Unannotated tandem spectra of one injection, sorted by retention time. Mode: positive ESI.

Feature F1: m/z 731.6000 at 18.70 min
#m/e | Rel. Int.
184.0732 | 999
185.0768 | 266
186.0776 | 101

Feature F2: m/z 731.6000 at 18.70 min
#m/e | Rel. Int.
184.0238 | 999
185.0031 | 267
186.0514 | 114
682.1601 | 109
713.5856 | 163

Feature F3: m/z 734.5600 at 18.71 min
#m/e | Rel. Int.
184.0199 | 999
185.0134 | 274
186.0230 | 112
685.1390 | 25

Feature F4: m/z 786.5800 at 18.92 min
#m/e | Rel. Int.
124.9998 | 44
184.0733 | 999
185.0770 | 398
186.0778 | 403
187.0813 | 76

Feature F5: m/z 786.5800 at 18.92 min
#m/e | Rel. Int.
183.9986 | 999
184.9988 | 444
186.0049 | 432
186.9482 | 92
498.3640 | 24
645.5629 | 45
743.4259 | 69

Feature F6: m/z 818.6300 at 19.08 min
#m/e | Rel. Int.
184.1111 | 316
677.7819 | 43
759.7497 | 215
760.7230 | 999
780.7690 | 102
781.7267 | 37

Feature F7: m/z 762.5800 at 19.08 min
#m/e | Rel. Int.
124.9999 | 36
184.0733 | 999
185.0770 | 438
186.0778 | 470
187.0812 | 97

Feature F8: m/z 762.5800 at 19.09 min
#m/e | Rel. Int.
184.0638 | 999
185.0606 | 552
186.0781 | 609
187.0582 | 158
188.0299 | 31

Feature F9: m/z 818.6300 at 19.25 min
#m/e | Rel. Int.
184.0011 | 999
633.6118 | 34
677.7079 | 20
759.5476 | 219
760.6294 | 206
780.4086 | 79

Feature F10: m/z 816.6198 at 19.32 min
#m/e | Rel. Int.
183.9586 | 230
502.3240 | 21
503.7292 | 27
504.3655 | 92
505.4399 | 51
506.5021 | 32
526.4293 | 21
527.3109 | 61
550.3817 | 31
629.5312 | 28
631.5520 | 621
664.1215 | 48
675.3575 | 774
676.3288 | 48
757.5904 | 48
758.5363 | 999
773.6510 | 73
781.7026 | 77
787.0277 | 33
799.6190 | 27

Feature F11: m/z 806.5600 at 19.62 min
#m/e | Rel. Int.
146.9819 | 413
184.0734 | 37
491.2531 | 26
601.5193 | 240
623.5012 | 999
747.4942 | 553
806.5681 | 323

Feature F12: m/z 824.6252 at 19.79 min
#m/e | Rel. Int.
184.2364 | 55
185.1116 | 25
544.3708 | 185
570.3717 | 35
669.5773 | 27
765.6141 | 259
766.7393 | 999
781.6224 | 23
792.7041 | 208

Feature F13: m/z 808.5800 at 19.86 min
#m/e | Rel. Int.
184.0187 | 899
623.5590 | 21
624.5040 | 167
625.5500 | 67
628.6608 | 40
646.6263 | 21
747.5549 | 95
748.4825 | 999
749.4628 | 395
750.5086 | 32

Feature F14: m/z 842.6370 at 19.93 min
#m/e | Rel. Int.
184.0498 | 56
502.3051 | 22
550.4199 | 21
657.6842 | 229
659.7175 | 23
701.5353 | 74
783.5876 | 280
784.6366 | 999

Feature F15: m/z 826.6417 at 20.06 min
#m/e | Rel. Int.
184.1645 | 62
185.1264 | 41
186.1427 | 72
208.0013 | 49
222.0986 | 53
300.3389 | 25
405.2225 | 21
462.4379 | 66
464.1412 | 34
503.2362 | 20
546.3983 | 39
550.2419 | 31
627.8749 | 34
641.6083 | 339
725.5374 | 42
739.4178 | 36
741.4001 | 37
766.5936 | 98
767.6321 | 411
768.6302 | 999
794.5711 | 107
795.8287 | 44
806.6294 | 22

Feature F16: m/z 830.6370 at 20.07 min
#m/e | Rel. Int.
184.0386 | 33
185.2126 | 31
504.3823 | 104
526.2524 | 50
645.5855 | 32
647.5180 | 118
688.9495 | 22
770.6111 | 51
771.5527 | 902
772.5370 | 999
790.6519 | 56
794.5449 | 71
795.5449 | 31

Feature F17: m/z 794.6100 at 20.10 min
#m/e | Rel. Int.
184.0904 | 843
185.0787 | 23
611.5584 | 198
734.6744 | 58
735.5804 | 999

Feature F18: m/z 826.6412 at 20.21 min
#m/e | Rel. Int.
184.0369 | 49
185.9908 | 36
338.0480 | 33
490.6538 | 26
520.3177 | 347
526.4058 | 21
528.0294 | 24
544.5858 | 27
571.5864 | 28
603.3950 | 67
626.8092 | 30
627.5828 | 34
641.5593 | 94
643.4478 | 168
677.1745 | 32
702.6806 | 30
766.6039 | 163
767.6210 | 999
768.5346 | 712
783.6723 | 44
791.8389 | 26
794.6338 | 96
806.6168 | 22
808.8933 | 21
818.0064 | 33

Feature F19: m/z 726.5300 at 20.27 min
#m/e | Rel. Int.
266.2874 | 21
361.3111 | 175
362.3154 | 300
363.3293 | 166
364.2880 | 803
365.2758 | 999
366.2459 | 487
390.3294 | 34
585.6025 | 33
707.5936 | 79
708.5765 | 267

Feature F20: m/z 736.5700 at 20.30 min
#m/e | Rel. Int.
184.0375 | 999
185.0320 | 278
185.9950 | 114

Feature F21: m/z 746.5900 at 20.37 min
#m/e | Rel. Int.
184.0210 | 999
185.0213 | 271
186.0449 | 84
386.2776 | 23
605.4866 | 52
623.5333 | 22
703.4632 | 317

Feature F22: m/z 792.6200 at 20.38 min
#m/e | Rel. Int.
183.9905 | 123
607.6125 | 44
651.5844 | 39
732.5257 | 21
733.5516 | 148
734.5370 | 999

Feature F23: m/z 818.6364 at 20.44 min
#m/e | Rel. Int.
184.1533 | 113
677.5825 | 39
758.6171 | 30
759.7742 | 116
760.6524 | 999
761.3072 | 26

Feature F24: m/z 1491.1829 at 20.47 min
#m/e | Rel. Int.
731.5696 | 524
745.5551 | 29
760.5763 | 786
774.5924 | 94
914.6777 | 21
943.5931 | 999

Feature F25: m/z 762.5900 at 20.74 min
#m/e | Rel. Int.
124.9998 | 37
184.0732 | 999
185.0769 | 230
186.0776 | 100

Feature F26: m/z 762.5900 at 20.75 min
#m/e | Rel. Int.
183.9988 | 999
184.9899 | 309
186.0175 | 95
378.2463 | 126
385.1919 | 34

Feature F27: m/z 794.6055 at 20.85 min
#m/e | Rel. Int.
184.0160 | 999
652.5572 | 33
653.5415 | 408
734.5069 | 133
735.4914 | 57

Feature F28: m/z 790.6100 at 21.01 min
#m/e | Rel. Int.
124.9997 | 35
184.0732 | 999
185.0769 | 413
186.0777 | 427
187.0812 | 84

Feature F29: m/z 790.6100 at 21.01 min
#m/e | Rel. Int.
184.0565 | 999
185.0791 | 444
186.0671 | 437
187.0515 | 110

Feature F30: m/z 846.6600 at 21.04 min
#m/e | Rel. Int.
184.0399 | 667
663.6943 | 44
787.0927 | 56
787.9067 | 349
788.7357 | 999
808.6677 | 115
809.7167 | 71

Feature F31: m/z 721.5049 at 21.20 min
#m/e | Rel. Int.
184.0716 | 999
186.1273 | 43
280.3267 | 120
281.2856 | 79
481.4112 | 40
495.5574 | 27
575.5912 | 31
580.4860 | 32
596.9123 | 58
597.7121 | 127
663.4838 | 49
686.5081 | 57

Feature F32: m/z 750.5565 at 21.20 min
#m/e | Rel. Int.
146.9818 | 96
184.0733 | 552
185.0769 | 133
186.0788 | 34
387.2895 | 46
439.2006 | 32
495.2662 | 569
551.3287 | 999
604.5315 | 21
607.3918 | 679
625.5065 | 22
626.5197 | 33
663.4543 | 149

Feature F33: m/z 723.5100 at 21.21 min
#m/e | Rel. Int.
184.1816 | 126
415.9319 | 21
577.5759 | 33
598.6069 | 75
599.5198 | 368
606.4674 | 25
608.4160 | 24
625.7115 | 49
663.5029 | 480
664.4568 | 999
679.5926 | 28
705.6646 | 38

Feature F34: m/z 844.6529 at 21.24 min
#m/e | Rel. Int.
184.1083 | 171
269.0686 | 22
270.3156 | 21
550.3905 | 26
659.6400 | 362
661.5604 | 52
703.1604 | 22
754.6144 | 32
760.7417 | 73
785.6020 | 999
786.6762 | 995

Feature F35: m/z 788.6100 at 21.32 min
#m/e | Rel. Int.
184.0108 | 999
185.0226 | 214
186.0186 | 63

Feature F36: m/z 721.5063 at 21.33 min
#m/e | Rel. Int.
124.9995 | 25
184.0733 | 999
185.0769 | 268
186.0779 | 158
187.0805 | 28

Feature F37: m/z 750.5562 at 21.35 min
#m/e | Rel. Int.
124.9997 | 24
146.9821 | 56
184.0734 | 999
185.0771 | 241
186.0775 | 93
361.2739 | 21
387.2921 | 23
390.2779 | 27
495.2668 | 245
551.3290 | 346
607.3928 | 186
663.4517 | 37

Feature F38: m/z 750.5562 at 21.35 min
#m/e | Rel. Int.
184.0115 | 85
185.0373 | 31
364.3246 | 46
390.2291 | 130
607.4469 | 92
609.6252 | 24
626.5276 | 144
663.4179 | 999
707.5825 | 36
732.7504 | 22

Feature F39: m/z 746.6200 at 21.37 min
#m/e | Rel. Int.
184.0779 | 966
185.0240 | 142
603.5410 | 102
604.5699 | 140
605.5540 | 999
728.6695 | 117

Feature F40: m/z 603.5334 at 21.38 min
#m/e | Rel. Int.
132.9744 | 20
135.1312 | 24
137.0076 | 24
145.0278 | 16
147.0583 | 24
149.0564 | 33
151.0592 | 25
159.0826 | 14
161.0834 | 44
163.0879 | 42
165.1016 | 19
171.1600 | 21
175.1812 | 49
177.1326 | 47
179.2249 | 21
189.1415 | 26
191.2405 | 18
203.1879 | 17
207.2144 | 17
213.1510 | 24
235.2665 | 28
245.1816 | 65
249.2753 | 46
263.1888 | 281
265.2925 | 15
267.2125 | 169
301.3685 | 19
319.2581 | 325
321.3861 | 13
325.3737 | 12
341.3448 | 22
511.5409 | 13
529.5847 | 84
547.5161 | 46
585.5370 | 23
603.5253 | 999

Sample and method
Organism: Homo sapiens
Acquired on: LTQ Velos ETD
Material: blood plasma
Method: LC-MS/MS lipidomics, positive mode
Clinical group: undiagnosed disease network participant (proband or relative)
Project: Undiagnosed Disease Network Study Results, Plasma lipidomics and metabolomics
